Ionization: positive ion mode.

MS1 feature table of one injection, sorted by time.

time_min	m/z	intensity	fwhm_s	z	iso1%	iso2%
17.58	128.142	7.2e1	3	-	-	-
17.58	385.287	3.2e1	6	-	-	-
17.58	755.685	1.7e1	3	-	-	-
17.59	596.600	6.7e1	5	-	-	-
17.59	172.190	6.7e1	2	-	-	-
17.59	443.322	3.9e1	6	-	-	-
17.59	217.107	3.4e1	7	-	-	-
17.59	558.477	2.9e1	5	-	-	-
17.59	512.503	2.7e1	4	-	-	-
17.59	304.974	2.1e1	7	-	-	-
17.59	143.151	2.0e1	4	-	-	-
17.60	685.434	4.5e1	4	-	-	-
17.60	102.130	4.3e1	6	-	-	-
17.60	513.406	3.3e1	7	-	-	-
17.60	102.088	2.5e1	3	-	-	-
17.61	674.629	6.3e1	3	-	-	-
17.61	613.520	4.1e1	5	-	-	-
17.61	445.311	3.9e1	8	-	-	-
17.61	697.648	3.7e1	7	-	-	-
17.61	717.576	3.0e1	5	-	-	-
17.62	265.960	5.1e1	5	-	-	-
17.62	401.280	4.6e1	6	-	-	-
17.62	546.484	3.1e1	3	-	-	-
17.62	401.927	1.6e1	3	-	-	-
17.63	226.952	7.3e1	6	-	-	-
17.63	577.523	5.6e1	3	-	-	-
17.63	158.965	4.1e1	7	-	-	-
17.63	639.548	3.5e1	3	-	-	-
17.63	569.570	3.0e1	4	-	-	-
17.64	751.506	5.1e1	6	-	-	-
17.64	573.495	4.0e1	4	-	-	-
17.64	357.255	3.6e1	5	-	-	-
17.64	598.524	3.3e1	5	-	-	-
17.64	699.630	3.0e1	6	-	-	-
17.64	498.899	1.8e1	3	-	-	-
17.64	497.473	1.4e1	4	-	-	-
17.65	607.586	6.5e1	3	-	-	-
17.65	524.500	5.0e1	2	-	-	-
17.65	641.570	4.5e1	10	-	-	-
17.65	129.989	3.6e1	7	-	-	-
17.65	756.674	3.2e1	4	-	-	-
17.65	535.487	3.1e1	5	-	-	-
17.65	498.494	2.5e1	5	-	-	-
17.66	663.641	6.0e1	8	-	-	-
17.66	565.533	5.2e1	3	-	-	-
17.66	656.601	4.9e1	4	-	-	-
17.66	706.687	4.2e1	4	-	-	-
17.66	597.499	2.9e1	5	-	-	-
17.66	556.578	2.3e1	4	-	-	-
17.66	541.557	2.2e1	7	-	-	-
17.67	672.628	6.6e1	8	-	-	-
17.67	540.544	4.9e1	14	-	-	-
17.67	583.591	3.9e1	9	-	-	-
17.67	509.480	2.8e1	10	-	-	-
17.67	107.967	1.2e1	5	-	-	-
17.67	609.596	7.1e1	6	-	-	-
17.67	678.661	6.9e1	5	-	-	-
17.67	586.508	4.9e1	5	-	-	-
17.67	537.510	3.8e1	4	-	-	-
17.67	712.642	3.5e1	6	-	-	-
17.67	479.421	2.5e1	5	-	-	-
17.67	541.419	1.8e1	5	-	-	-
17.68	630.586	7.4e1	11	-	-	-
17.68	567.551	6.3e1	4	-	-	-
17.68	589.534	5.9e1	14	-	-	-
17.68	628.561	5.0e1	13	-	-	-
17.68	613.521	3.5e1	5	-	-	-
17.68	520.478	3.3e1	3	-	-	-
17.68	491.421	2.1e1	5	-	-	-
17.69	617.569	6.3e1	11	-	-	-
17.69	593.569	6.2e1	3	-	-	-
17.69	661.628	5.1e1	5	-	-	-
17.69	670.607	4.6e1	7	-	-	-
17.69	522.491	4.2e1	6	-	-	-
17.69	484.488	1.5e1	5	-	-	-
17.70	602.549	6.7e1	19	-	-	-
17.70	550.521	6.7e1	11	-	-	-
17.70	591.558	6.6e1	7	-	-	-
17.70	588.535	6.3e1	28	-	-	-
17.70	585.502	4.5e1	7	-	-	-
17.70	573.505	4.5e1	2	-	-	-
17.70	716.673	4.2e1	10	-	-	-
17.70	265.960	3.4e1	5	-	-	-
17.70	695.505	2.7e1	7	-	-	-
17.70	454.387	2.5e1	3	-	-	-
17.70	415.292	2.3e1	7	-	-	-
17.71	538.520	6.3e1	12	-	-	-
17.71	637.631	6.2e1	11	-	-	-
17.71	560.504	4.7e1	5	-	-	-
17.71	685.613	3.9e1	3	-	-	-
17.71	556.468	3.7e1	10	-	-	-
17.71	523.482	3.5e1	9	-	-	-
17.71	598.622	3.0e1	6	-	-	-
17.72	635.609	6.9e1	10	-	-	-
17.72	676.658	6.7e1	6	-	-	-
17.72	563.518	6.0e1	8	-	-	-
17.72	589.525	5.9e1	3	-	-	-
17.72	645.591	5.8e1	10	-	-	-
17.72	631.587	5.5e1	4	-	-	-
17.72	424.358	1.9e1	11	-	-	-
17.72	366.322	1.7e1	5	-	-	-
17.72	582.585	6.5e1	6	-	-	-
17.72	595.578	6.3e1	6	-	-	-
17.72	600.532	4.9e1	6	-	-	-
17.72	718.702	4.1e1	5	-	-	-
17.72	559.490	3.6e1	7	-	-	-
17.72	555.556	2.6e1	7	-	-	-
17.73	576.544	7.1e1	7	-	-	-
17.73	638.644	6.2e1	5	-	-	-
17.73	538.527	5.6e1	7	-	-	-
17.73	551.527	4.9e1	11	-	-	-
17.73	714.574	3.0e1	4	-	-	-
17.73	541.544	2.8e1	6	-	-	-
17.73	518.462	2.6e1	6	-	-	-
17.73	715.587	2.4e1	5	-	-	-
17.73	727.671	2.1e1	3	-	-	-
17.73	173.196	1.4e1	5	-	-	-
17.74	660.624	7.4e1	5	-	-	-
17.74	577.537	6.5e1	8	-	-	-
17.74	617.554	5.9e1	6	-	-	-
17.74	524.511	5.3e1	8	-	-	-
17.74	671.599	5.3e1	3	-	-	-
17.74	136.022	1.6e1	5	-	-	-
17.75	567.553	6.0e1	3	-	-	-
17.75	661.617	5.5e1	5	-	-	-
17.75	657.591	5.1e1	11	-	-	-
17.75	526.517	4.2e1	5	-	-	-
17.76	603.544	7.0e1	9	-	-	-
17.76	644.596	7.0e1	7	-	-	-
17.76	690.668	6.4e1	4	-	-	-
17.76	577.529	6.2e1	5	-	-	-
17.76	602.551	6.1e1	3	-	-	-
17.76	700.636	5.7e1	5	-	-	-
17.76	656.596	4.8e1	5	-	-	-
17.76	641.551	4.6e1	3	-	-	-
17.76	493.428	3.1e1	4	-	-	-
17.76	685.431	2.8e1	4	-	-	-
17.76	750.693	2.0e1	3	-	-	-
17.77	616.566	7.0e1	6	-	-	-
17.77	552.535	6.4e1	4	-	-	-
17.77	647.597	5.9e1	4	-	-	-
17.77	669.607	5.3e1	3	-	-	-
17.77	688.666	5.3e1	4	-	-	-
17.77	539.525	4.6e1	3	-	-	-
17.77	546.497	3.5e1	4	-	-	-
17.77	525.512	3.0e1	6	-	-	-
17.77	517.417	2.8e1	4	-	-	-
17.77	506.455	2.7e1	8	-	-	-
17.77	465.396	1.9e1	3	-	-	-
17.78	579.551	6.5e1	6	-	-	-
17.78	643.582	5.1e1	6	-	-	-
17.78	537.505	4.8e1	10	-	-	-
17.78	535.489	4.4e1	3	-	-	-
17.78	508.479	4.1e1	14	-	-	-
17.78	572.513	3.1e1	5	-	-	-
17.78	751.679	2.4e1	5	-	-	-
17.78	569.455	2.2e1	2	-	-	-
17.78	536.514	4.9e1	5	-	-	-
17.78	627.545	4.6e1	6	-	-	-
17.78	561.508	4.4e1	2	-	-	-
17.78	572.501	4.2e1	4	-	-	-
17.78	357.266	3.6e1	2	-	-	-
17.79	612.620	4.1e1	5	-	-	-
17.79	728.682	2.3e1	2	-	-	-
17.79	396.336	1.6e1	4	-	-	-
17.80	527.838	6.0e1	3	-	-	-
17.83	201.976	5.5e1	3	-	-	-
17.83	138.973	4.8e1	4	-	-	-
17.83	363.793	2.3e1	3	-	-	-
17.84	370.832	5.8e1	5	-	-	-
17.84	169.979	5.7e1	4	-	-	-
17.85	159.968	4.5e1	3	-	-	-
17.85	130.007	2.3e1	8	-	-	-
17.85	460.741	2.0e1	3	-	-	-
17.87	239.891	7.0e1	5	-	-	-
17.87	429.737	2.8e1	4	-	-	-
17.87	217.865	1.9e1	5	-	-	-
17.88	139.466	1.9e1	4	-	-	-
17.89	254.914	7.0e1	5	-	-	-
17.89	313.813	6.8e1	3	-	-	-
17.89	253.908	6.1e1	4	-	-	-
17.89	353.832	5.5e1	4	-	-	-
17.89	293.855	3.3e1	4	-	-	-
17.89	214.890	2.5e1	4	-	-	-
17.89	174.956	5.4e1	2	-	-	-
17.89	133.930	3.5e1	5	-	-	-
17.90	201.979	5.1e1	4	-	-	-
17.90	362.785	1.7e1	4	-	-	-
17.91	203.972	3.1e1	4	-	-	-
17.92	139.989	3.8e1	5	-	-	-
17.92	138.984	2.2e1	4	-	-	-
17.93	420.783	3.2e1	4	-	-	-
17.93	421.789	1.9e1	5	-	-	-
17.94	171.993	6.3e1	17	-	-	-
17.94	112.956	6.0e1	5	-	-	-
17.94	201.005	2.6e1	5	-	-	-
17.94	153.985	2.3e1	4	-	-	-
17.94	152.998	2.1e1	6	-	-	-
17.94	109.019	2.0e1	4	-	-	-
17.94	148.471	1.2e1	3	-	-	-
